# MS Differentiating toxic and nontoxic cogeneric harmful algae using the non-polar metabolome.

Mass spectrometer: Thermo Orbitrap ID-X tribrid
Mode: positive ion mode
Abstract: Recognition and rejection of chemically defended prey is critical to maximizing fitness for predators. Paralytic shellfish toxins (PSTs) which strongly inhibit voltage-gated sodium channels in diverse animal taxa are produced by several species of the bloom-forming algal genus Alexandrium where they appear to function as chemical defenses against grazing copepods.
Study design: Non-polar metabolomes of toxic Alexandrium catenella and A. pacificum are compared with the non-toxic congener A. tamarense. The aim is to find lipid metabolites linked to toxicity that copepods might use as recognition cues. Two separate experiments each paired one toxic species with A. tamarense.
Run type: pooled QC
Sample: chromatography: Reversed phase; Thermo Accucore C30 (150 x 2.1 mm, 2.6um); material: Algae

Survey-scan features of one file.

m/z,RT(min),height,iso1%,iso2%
1761.403,6.74,1.4e6,126,70
872.698,6.74,1.2e6,65,-
1788.422,6.74,1.1e6,77,-
954.718,6.74,1.0e6,-,-
968.755,6.74,8.1e5,80,-
1022.753,6.74,7.5e5,-,-
1144.347,6.74,6.1e5,81,62
982.750,6.74,5.5e5,-,-
638.656,6.74,5.4e5,-,-
976.818,6.75,3.5e6,66,23
920.751,6.75,9.1e5,-,-
664.588,6.75,8.6e5,54,-
804.671,6.75,8.0e5,-,-
812.698,6.76,4.1e6,42,20
904.703,6.76,3.2e6,-,-
910.693,6.76,3.1e6,-,-
911.691,6.76,3.0e6,-,-
1382.929,6.76,1.5e6,86,38
925.732,6.76,1.1e6,-,-
1777.356,6.76,8.4e5,98,96
1122.784,6.76,8.2e5,86,-
1026.775,6.76,7.3e5,-,-
1150.886,6.76,7.3e5,43,-
802.656,6.76,7.2e5,57,-
783.648,6.76,6.8e5,-,-
828.672,6.76,5.3e5,82,-
966.755,6.77,4.5e6,80,27
887.616,6.77,3.0e6,71,-
805.675,6.77,7.0e5,-,-
1018.807,6.77,6.5e5,-,-
1004.792,6.77,6.0e5,89,-
938.721,6.77,5.6e5,-,-
900.729,6.78,3.0e6,-,-
880.703,6.78,2.8e6,-,-
870.661,6.78,2.4e6,71,-
906.740,6.78,1.3e6,66,-
880.724,6.78,9.4e5,64,-
834.652,6.78,7.9e5,-,-
1827.372,6.78,7.1e5,65,-
902.724,6.78,5.5e5,-,-
978.754,6.79,2.5e6,82,23
1797.304,6.79,1.1e6,103,87
854.687,6.79,9.5e5,62,-
974.723,6.79,7.4e5,84,-
902.737,6.79,7.0e5,-,-
1029.852,6.79,5.6e5,-,-
1847.319,6.80,2.3e6,135,99
800.604,6.80,1.2e6,-,-
1546.453,6.80,9.9e5,81,-
913.632,6.80,9.9e5,46,-
1586.499,6.80,9.8e5,-,-
1333.917,6.80,8.9e5,37,-
1544.432,6.80,8.5e5,114,87
1284.329,6.80,7.9e5,-,-
1255.870,6.80,5.5e5,-,-
792.606,6.80,5.5e5,-,-
918.740,6.81,4.0e6,55,-
988.818,6.81,3.2e6,41,16
959.687,6.81,2.2e6,67,19
978.755,6.81,2.1e6,-,-
896.677,6.81,1.8e6,65,-
992.770,6.81,1.7e6,78,-
881.706,6.81,1.7e6,-,-
915.748,6.81,1.6e6,-,-
1587.500,6.81,1.5e6,95,94
988.739,6.81,1.5e6,74,30
924.729,6.81,1.5e6,-,-
1015.837,6.81,1.4e6,-,-
1192.932,6.81,8.9e5,87,-
1578.388,6.81,8.5e5,61,50
848.698,6.81,8.2e5,-,-
1852.274,6.81,8.1e5,131,66
508.545,6.81,7.8e5,-,-
740.640,6.81,7.1e5,-,-
931.700,6.81,6.8e5,-,-
944.755,6.81,2.5e6,46,19
914.745,6.81,1.7e6,-,-
1014.833,6.81,1.2e6,-,-
1028.849,6.81,1.0e6,-,-
766.656,6.81,9.1e5,50,-
874.714,6.81,8.7e5,-,-
808.645,6.81,7.5e5,-,-
847.646,6.81,6.8e5,66,-
910.748,6.81,5.8e5,-,-
926.745,6.82,3.6e6,75,22
974.744,6.82,2.6e6,59,-
1149.758,6.82,1.6e6,98,42
1232.964,6.82,1.3e6,119,46
917.579,6.82,1.2e6,84,-
822.719,6.82,9.6e5,41,-
750.559,6.82,8.8e5,-,-
1008.765,6.82,8.4e5,-,-
976.796,6.82,6.4e5,-,-
1020.823,6.82,5.7e5,66,-
960.758,6.82,5.6e5,-,-
1170.818,6.83,2.9e6,92,46
884.734,6.83,2.0e6,73,-
976.760,6.83,1.9e6,72,-
911.674,6.83,1.0e6,68,-
955.700,6.83,7.9e5,86,-
1006.807,6.83,7.7e5,75,-
1021.792,6.83,6.8e5,131,-
1034.839,6.83,5.5e5,-,-
849.701,6.83,5.4e5,-,-
614.572,6.84,4.4e6,39,-
994.771,6.84,3.3e6,63,20
619.527,6.84,2.5e6,46,-
856.703,6.84,1.7e6,55,-
1064.849,6.84,1.5e6,77,36
1216.065,6.84,1.4e6,102,-
764.640,6.84,1.3e6,43,86
1078.865,6.84,1.1e6,-,-
579.535,6.84,9.8e5,-,-
1021.305,6.84,9.1e5,98,75
1211.110,6.84,8.8e5,-,-
848.734,6.84,7.9e5,-,-
1653.405,6.84,7.6e5,-,-
1651.407,6.84,7.0e5,-,-
912.708,6.85,3.4e6,55,20
537.572,6.85,3.1e6,37,-
624.677,6.85,2.4e6,35,-
638.692,6.85,1.5e6,50,-
1008.309,6.85,1.2e6,74,52
640.588,6.85,1.0e6,49,-
1005.716,6.85,9.2e5,90,-
904.760,6.85,7.5e5,-,-
860.698,6.85,7.4e5,40,-
1218.366,6.85,7.2e5,110,73
1070.838,6.85,5.4e5,76,-
968.770,6.86,4.4e6,71,19
889.632,6.86,2.8e6,59,20
1026.776,6.86,2.7e6,78,-
1070.787,6.86,2.6e6,65,-
859.664,6.86,1.3e6,-,-
1176.901,6.86,9.0e5,79,-
834.682,6.86,9.0e5,-,-
870.740,6.86,8.2e5,-,-
832.703,6.86,6.4e5,-,-
872.677,6.87,1.5e6,74,-
846.661,6.87,1.1e6,63,-
1660.518,6.87,9.9e5,138,-
910.747,6.87,8.5e5,-,-
961.768,6.87,7.6e5,-,-
1619.449,6.87,5.8e5,-,-
1147.821,6.88,1.3e6,-,-
990.755,6.88,1.2e6,63,-
1196.833,6.88,1.0e6,64,33
1148.801,6.88,9.9e5,110,-
1308.913,6.88,9.6e5,65,-
1802.337,6.88,9.6e5,-,-
1620.472,6.88,7.5e5,-,-
875.717,6.88,7.1e5,-,-
1652.406,6.88,5.9e5,-,-
922.693,6.89,4.7e6,61,22
1749.303,6.89,1.9e6,103,74
640.624,6.89,1.6e6,40,-
1851.350,6.89,1.2e6,102,70
173.448,6.89,1.1e6,-,-
570.546,6.89,1.1e6,57,-
553.519,6.89,1.0e6,-,-
946.692,6.89,9.9e5,89,-
903.748,6.89,6.2e5,-,-
1178.865,6.89,6.2e5,100,-
493.408,6.89,5.9e5,-,-
831.669,6.89,5.6e5,-,-
850.713,6.90,3.2e6,50,18
1022.754,6.90,2.8e6,70,31
876.729,6.90,2.3e6,64,15
1647.256,6.90,1.5e6,132,65
952.796,6.90,7.5e5,94,-
882.719,6.91,3.3e6,53,-
826.714,6.91,1.8e6,35,21
859.722,6.91,1.4e6,-,-
1097.806,6.91,1.1e6,-,-
928.739,6.91,9.4e5,63,-
1096.802,6.91,9.4e5,-,-
1652.212,6.91,7.7e5,-,-
1754.259,6.91,6.7e5,107,75
842.687,6.91,6.7e5,53,-
1424.429,6.91,6.7e5,59,-
1028.783,6.91,6.7e5,-,-
806.687,6.91,6.0e5,-,-
900.766,6.91,5.8e5,79,-
855.669,6.91,5.5e5,46,-
875.696,6.91,5.4e5,-,-
908.734,6.92,3.2e6,70,-
830.687,6.92,2.2e6,57,-
820.645,6.92,1.9e6,62,27
592.676,6.92,1.6e6,51,-
1166.865,6.92,1.4e6,61,-
1010.781,6.92,1.4e6,76,23
960.765,6.92,1.4e6,-,-
942.754,6.92,1.1e6,51,-
978.812,6.92,1.0e6,68,-
808.645,6.92,1.0e6,62,-
1727.423,6.92,8.7e5,47,-
890.687,6.92,7.0e5,61,-
654.640,6.92,6.6e5,-,-
751.562,6.92,5.6e5,-,-
770.630,6.92,5.5e5,46,-
